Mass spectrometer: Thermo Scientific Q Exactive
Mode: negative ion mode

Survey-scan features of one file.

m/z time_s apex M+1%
249.016 813 1.5e5 -
217.836 813 8.6e4 -
76.012 813 8.1e4 -
316.052 813 7.7e4 -
305.138 813 7.2e4 -
335.077 813 7.0e4 -
369.993 813 6.3e4 -
232.924 813 6.2e4 -
212.835 813 5.6e4 -
256.086 813 5.5e4 -
441.193 813 5.3e4 -
185.118 813 5.0e4 -
446.119 813 4.9e4 -
427.164 813 4.8e4 -
127.040 813 4.4e4 -
394.114 813 4.4e4 -
425.123 813 3.7e4 -
162.019 813 3.6e4 -
127.897 815 2.7e5 -
215.837 815 2.0e5 -
281.073 815 1.3e5 -
247.990 815 1.2e5 -
304.052 815 1.1e5 -
341.094 815 1.1e5 -
400.131 815 1.1e5 -
338.004 815 9.9e4 -
293.016 815 9.9e4 -
376.110 815 9.5e4 -
116.035 815 7.2e4 -
237.109 815 6.7e4 -
214.039 815 6.3e4 -
237.950 815 4.4e4 -
161.045 815 3.8e4 -
476.117 815 3.8e4 -
160.025 816 1.4e5 -
208.934 816 1.2e5 -
332.112 816 6.1e4 -
201.057 816 5.2e4 -
327.061 816 3.7e4 -
286.042 816 3.6e4 -
118.010 818 4.1e5 4
182.009 818 1.1e5 -
94.030 818 9.7e4 -
210.931 819 4.8e4 -
92.975 820 2.8e5 -
195.088 820 2.3e5 -
159.023 820 6.9e4 -
147.030 820 6.1e4 -
472.207 820 5.6e4 -
199.055 820 4.6e4 -
146.908 822 8.9e4 -
193.035 822 4.2e4 -
286.102 823 1.7e5 -
227.065 823 1.3e5 -
334.177 823 1.3e5 19
156.028 823 6.1e4 -
257.969 823 3.7e4 -
128.035 825 3.9e5 -
272.108 825 3.4e5 -
127.051 825 2.0e5 -
230.039 825 1.3e5 -
155.976 825 1.1e5 -
157.087 825 1.1e5 -
74.004 825 1.0e5 -
94.972 825 9.9e4 -
287.086 825 7.7e4 -
309.068 825 6.7e4 -
173.056 825 4.5e4 -
319.027 825 4.3e4 -
231.023 825 4.3e4 -
249.047 825 3.8e4 -
102.056 826 2.6e5 -
217.976 826 2.5e5 -
173.986 826 1.5e5 -
168.028 826 9.9e4 -
194.994 826 8.6e4 -
74.045 826 7.5e4 -
141.071 826 7.1e4 -
250.031 826 3.9e4 -
242.098 827 1.5e5 -
167.043 827 4.6e4 -
197.567 827 4.0e4 -
100.933 829 1.5e5 -
462.114 829 1.1e5 -
136.893 829 7.5e4 -
356.171 829 6.4e4 -
272.086 829 6.4e4 -
245.075 830 4.2e5 8
320.047 830 2.9e5 -
290.119 830 2.2e5 -
316.116 832 2.6e5 -
116.921 832 1.6e5 -
202.003 832 5.9e4 -
267.057 832 4.5e4 -
389.126 832 4.0e4 -
134.047 833 1.1e5 -
242.080 833 6.9e4 -
262.024 833 6.2e4 -
74.988 833 5.1e4 -
105.032 833 4.2e4 -
